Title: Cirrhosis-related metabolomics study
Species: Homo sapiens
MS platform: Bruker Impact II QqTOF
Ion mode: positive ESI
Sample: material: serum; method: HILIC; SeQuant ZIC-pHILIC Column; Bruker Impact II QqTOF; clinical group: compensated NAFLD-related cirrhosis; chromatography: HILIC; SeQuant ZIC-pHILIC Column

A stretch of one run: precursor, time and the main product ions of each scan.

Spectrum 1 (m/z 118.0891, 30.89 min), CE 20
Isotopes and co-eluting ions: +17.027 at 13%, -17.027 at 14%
BEGIN PEAKS
72.081,100
END PEAKS

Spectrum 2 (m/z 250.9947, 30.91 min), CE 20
BEGIN PEAKS
241.989,86
223.977,100
196.966,62
END PEAKS

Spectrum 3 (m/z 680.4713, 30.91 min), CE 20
BEGIN PEAKS
665.466,10
664.462,52
663.456,100
607.388,14
END PEAKS

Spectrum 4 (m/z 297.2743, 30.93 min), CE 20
BEGIN PEAKS
95.086,100
END PEAKS

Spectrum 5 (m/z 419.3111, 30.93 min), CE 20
BEGIN PEAKS
171.138,100
END PEAKS

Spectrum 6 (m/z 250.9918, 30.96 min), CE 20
BEGIN PEAKS
241.987,82
223.977,100
196.966,59
END PEAKS

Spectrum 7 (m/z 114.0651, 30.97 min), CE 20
BEGIN PEAKS
114.067,100
70.066,71
END PEAKS

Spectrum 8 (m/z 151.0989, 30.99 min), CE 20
BEGIN PEAKS
150.092,100
END PEAKS

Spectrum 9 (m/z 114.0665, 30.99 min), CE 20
BEGIN PEAKS
114.068,62
70.066,100
END PEAKS

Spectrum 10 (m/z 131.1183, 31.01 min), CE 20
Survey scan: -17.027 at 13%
BEGIN PEAKS
86.098,100
END PEAKS

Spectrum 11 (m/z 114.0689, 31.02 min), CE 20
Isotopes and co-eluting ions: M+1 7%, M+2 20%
BEGIN PEAKS
114.067,79
70.066,100
END PEAKS

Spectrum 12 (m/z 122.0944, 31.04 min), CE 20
BEGIN PEAKS
122.097,100
END PEAKS

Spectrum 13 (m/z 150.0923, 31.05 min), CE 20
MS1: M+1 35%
BEGIN PEAKS
150.093,100
END PEAKS

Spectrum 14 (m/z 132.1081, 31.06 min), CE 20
BEGIN PEAKS
86.097,100
END PEAKS

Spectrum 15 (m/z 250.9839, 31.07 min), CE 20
BEGIN PEAKS
250.987,44
241.988,91
223.976,100
196.967,60
END PEAKS

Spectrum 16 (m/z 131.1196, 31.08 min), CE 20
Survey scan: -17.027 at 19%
BEGIN PEAKS
86.098,100
END PEAKS

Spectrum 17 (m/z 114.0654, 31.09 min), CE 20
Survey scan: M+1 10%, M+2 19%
BEGIN PEAKS
114.067,68
70.066,100
END PEAKS

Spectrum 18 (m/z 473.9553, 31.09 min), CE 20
BEGIN PEAKS
473.961,100
464.958,73
END PEAKS

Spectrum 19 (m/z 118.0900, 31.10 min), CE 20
BEGIN PEAKS
72.082,100
END PEAKS

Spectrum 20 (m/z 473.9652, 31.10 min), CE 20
BEGIN PEAKS
464.961,100
END PEAKS

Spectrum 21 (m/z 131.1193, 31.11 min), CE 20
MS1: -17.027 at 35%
BEGIN PEAKS
86.097,100
END PEAKS

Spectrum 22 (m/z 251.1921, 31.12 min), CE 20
BEGIN PEAKS
241.987,99
223.977,100
196.966,71
END PEAKS

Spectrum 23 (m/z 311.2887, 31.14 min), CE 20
BEGIN PEAKS
91.055,100
END PEAKS

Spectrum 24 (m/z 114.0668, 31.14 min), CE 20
BEGIN PEAKS
114.066,100
70.065,59
END PEAKS

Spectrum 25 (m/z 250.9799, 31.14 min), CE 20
BEGIN PEAKS
241.988,100
223.977,99
196.966,55
END PEAKS

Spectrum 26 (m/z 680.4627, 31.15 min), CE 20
BEGIN PEAKS
665.458,11
664.461,52
663.456,100
607.390,15
END PEAKS

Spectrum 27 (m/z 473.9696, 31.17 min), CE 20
BEGIN PEAKS
473.958,100
END PEAKS

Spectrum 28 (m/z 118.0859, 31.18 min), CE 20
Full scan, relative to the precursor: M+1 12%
BEGIN PEAKS
72.082,100
END PEAKS

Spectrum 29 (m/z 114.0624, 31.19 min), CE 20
BEGIN PEAKS
114.066,89
70.066,100
END PEAKS

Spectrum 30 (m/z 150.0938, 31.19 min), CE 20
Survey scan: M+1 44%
BEGIN PEAKS
150.092,100
END PEAKS

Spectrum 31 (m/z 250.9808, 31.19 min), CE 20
BEGIN PEAKS
241.988,100
223.976,99
196.966,80
END PEAKS

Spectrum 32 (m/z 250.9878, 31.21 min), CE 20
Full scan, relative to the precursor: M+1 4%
BEGIN PEAKS
250.986,42
241.988,75
223.977,100
196.966,53
END PEAKS

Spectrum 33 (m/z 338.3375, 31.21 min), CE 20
BEGIN PEAKS
338.343,100
END PEAKS

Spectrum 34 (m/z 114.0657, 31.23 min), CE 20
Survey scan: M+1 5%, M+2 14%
BEGIN PEAKS
114.067,100
70.065,100
END PEAKS

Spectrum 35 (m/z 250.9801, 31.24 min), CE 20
BEGIN PEAKS
241.987,64
223.977,100
196.966,68
END PEAKS

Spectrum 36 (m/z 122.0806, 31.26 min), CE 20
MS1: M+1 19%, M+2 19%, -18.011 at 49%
BEGIN PEAKS
122.098,100
END PEAKS

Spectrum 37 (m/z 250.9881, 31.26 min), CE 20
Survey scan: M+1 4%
BEGIN PEAKS
250.988,43
241.988,73
223.977,100
196.966,53
END PEAKS

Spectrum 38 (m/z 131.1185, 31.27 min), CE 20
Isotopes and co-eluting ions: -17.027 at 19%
BEGIN PEAKS
86.097,100
END PEAKS

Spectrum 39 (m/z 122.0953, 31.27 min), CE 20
BEGIN PEAKS
122.097,100
END PEAKS

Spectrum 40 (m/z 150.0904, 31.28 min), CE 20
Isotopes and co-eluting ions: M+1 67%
BEGIN PEAKS
150.090,100
END PEAKS

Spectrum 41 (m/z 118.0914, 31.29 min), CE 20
BEGIN PEAKS
72.081,100
END PEAKS

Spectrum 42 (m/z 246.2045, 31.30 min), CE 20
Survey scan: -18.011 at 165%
BEGIN PEAKS
246.208,100
END PEAKS

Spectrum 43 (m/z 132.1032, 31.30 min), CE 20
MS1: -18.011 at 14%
BEGIN PEAKS
86.097,100
END PEAKS

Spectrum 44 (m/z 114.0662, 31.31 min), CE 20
BEGIN PEAKS
114.067,100
70.066,56
END PEAKS

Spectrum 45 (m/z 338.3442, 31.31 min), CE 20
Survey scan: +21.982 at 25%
BEGIN PEAKS
338.344,100
90.056,82
END PEAKS

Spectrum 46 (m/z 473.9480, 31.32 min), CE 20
BEGIN PEAKS
464.958,100
END PEAKS

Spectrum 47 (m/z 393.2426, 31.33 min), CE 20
BEGIN PEAKS
149.023,100
END PEAKS

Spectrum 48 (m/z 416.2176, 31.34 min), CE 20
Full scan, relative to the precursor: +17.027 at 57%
BEGIN PEAKS
119.087,100
END PEAKS

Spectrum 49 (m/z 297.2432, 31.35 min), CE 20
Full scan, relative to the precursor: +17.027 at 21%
BEGIN PEAKS
71.086,100
END PEAKS

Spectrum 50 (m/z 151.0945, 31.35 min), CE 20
BEGIN PEAKS
150.092,100
END PEAKS

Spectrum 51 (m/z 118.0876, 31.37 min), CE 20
BEGIN PEAKS
72.082,100
END PEAKS

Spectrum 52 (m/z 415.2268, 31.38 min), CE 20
BEGIN PEAKS
119.087,100
END PEAKS

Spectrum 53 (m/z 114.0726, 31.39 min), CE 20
BEGIN PEAKS
70.066,100
END PEAKS

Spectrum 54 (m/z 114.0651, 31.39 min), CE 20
BEGIN PEAKS
114.066,76
70.066,100
END PEAKS

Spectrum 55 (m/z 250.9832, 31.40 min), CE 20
BEGIN PEAKS
241.988,100
223.977,89
196.966,66
END PEAKS

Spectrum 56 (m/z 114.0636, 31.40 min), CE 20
BEGIN PEAKS
114.067,100
70.065,90
END PEAKS

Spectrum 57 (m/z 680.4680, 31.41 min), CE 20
BEGIN PEAKS
665.459,13
664.459,37
663.457,100
607.393,21
END PEAKS

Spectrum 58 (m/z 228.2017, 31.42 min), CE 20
BEGIN PEAKS
109.102,43
95.086,100
81.070,60
67.055,64
END PEAKS

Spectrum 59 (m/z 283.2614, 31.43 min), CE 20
BEGIN PEAKS
73.029,100
END PEAKS

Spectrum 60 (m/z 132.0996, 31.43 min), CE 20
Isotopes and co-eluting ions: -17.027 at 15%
BEGIN PEAKS
86.097,100
END PEAKS
